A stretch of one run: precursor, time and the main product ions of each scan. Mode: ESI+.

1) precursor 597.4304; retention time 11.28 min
95.0338 23% | 122.0571 9% | 136.0733 3% | 150.0883 6% | 164.1041 4% | 179.1274 25% | 207.1586 20% | 211.1174 13% | 223.1412 33% | 239.1484 11% | 251.1727 34% | 266.1971 10% | 294.2276 10% | 296.1936 100% | 324.2253 96%

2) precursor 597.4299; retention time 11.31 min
95.0338 23% | 122.0572 8% | 150.0888 6% | 164.1046 3% | 179.1276 23% | 207.1588 23% | 211.1177 12% | 223.1413 31% | 239.1491 11% | 251.1726 34% | 266.1961 11% | 294.2273 8% | 296.1938 100% | 324.2252 94%

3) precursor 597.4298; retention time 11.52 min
95.0337 25% | 122.0573 10% | 150.0884 7% | 179.1271 29% | 207.1585 26% | 211.1171 13% | 223.1407 32% | 239.1484 14% | 251.1726 38% | 266.1959 10% | 294.2270 9% | 296.1938 100% | 324.2245 95%

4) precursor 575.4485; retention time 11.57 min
86.0596 15% | 100.0751 5% | 157.1450 26% | 244.2137 100% | 272.2452 83%

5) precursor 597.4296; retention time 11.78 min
95.0337 23% | 122.0570 9% | 164.1045 5% | 179.1276 26% | 207.1593 22% | 211.1176 11% | 223.1412 33% | 239.1491 13% | 251.1722 37% | 266.1961 12% | 294.2272 10% | 296.1937 98% | 324.2250 100%

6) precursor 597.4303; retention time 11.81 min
95.0337 19% | 122.0573 7% | 150.0889 6% | 179.1269 23% | 207.1593 20% | 211.1176 10% | 223.1409 31% | 251.1726 31% | 266.1957 10% | 296.1937 100% | 324.2251 93%

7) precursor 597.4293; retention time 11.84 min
95.0335 22% | 122.0571 9% | 136.0731 3% | 150.0883 5% | 179.1275 25% | 207.1585 25% | 211.1175 13% | 223.1412 34% | 239.1487 10% | 251.1720 37% | 266.1960 10% | 296.1935 100% | 324.2249 93%

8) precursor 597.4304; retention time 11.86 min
95.0337 21% | 122.0575 9% | 150.0882 5% | 179.1274 22% | 207.1588 22% | 211.1170 12% | 223.1410 32% | 251.1722 31% | 266.1960 10% | 296.1939 100% | 324.2249 100%

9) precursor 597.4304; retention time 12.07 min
95.0339 25% | 122.0574 9% | 150.0887 7% | 179.1277 29% | 207.1592 22% | 211.1176 12% | 223.1413 35% | 251.1727 39% | 266.1952 11% | 296.1940 100% | 324.2253 91%

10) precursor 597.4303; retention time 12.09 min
95.0337 21% | 122.0569 10% | 136.0722 4% | 150.0885 5% | 179.1276 23% | 207.1585 22% | 211.1171 11% | 223.1411 31% | 239.1481 11% | 251.1721 33% | 266.1952 12% | 294.2263 9% | 296.1936 100% | 324.2249 96%

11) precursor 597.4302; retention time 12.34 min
95.0338 23% | 122.0577 8% | 150.0888 5% | 179.1276 22% | 207.1591 25% | 211.1174 14% | 223.1415 31% | 251.1729 37% | 266.1964 10% | 296.1940 100% | 324.2251 95%

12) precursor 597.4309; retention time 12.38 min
95.0339 27% | 122.0571 11% | 164.1045 5% | 179.1273 33% | 207.1587 27% | 211.1177 15% | 223.1413 37% | 251.1729 41% | 266.1955 11% | 296.1938 100% | 324.2255 96%

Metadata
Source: Burkholderia cenocepacia
Acquired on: impact II
Sample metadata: strain: K562; extract: solid-phase extraction; medium: LB; time: 48 h
Data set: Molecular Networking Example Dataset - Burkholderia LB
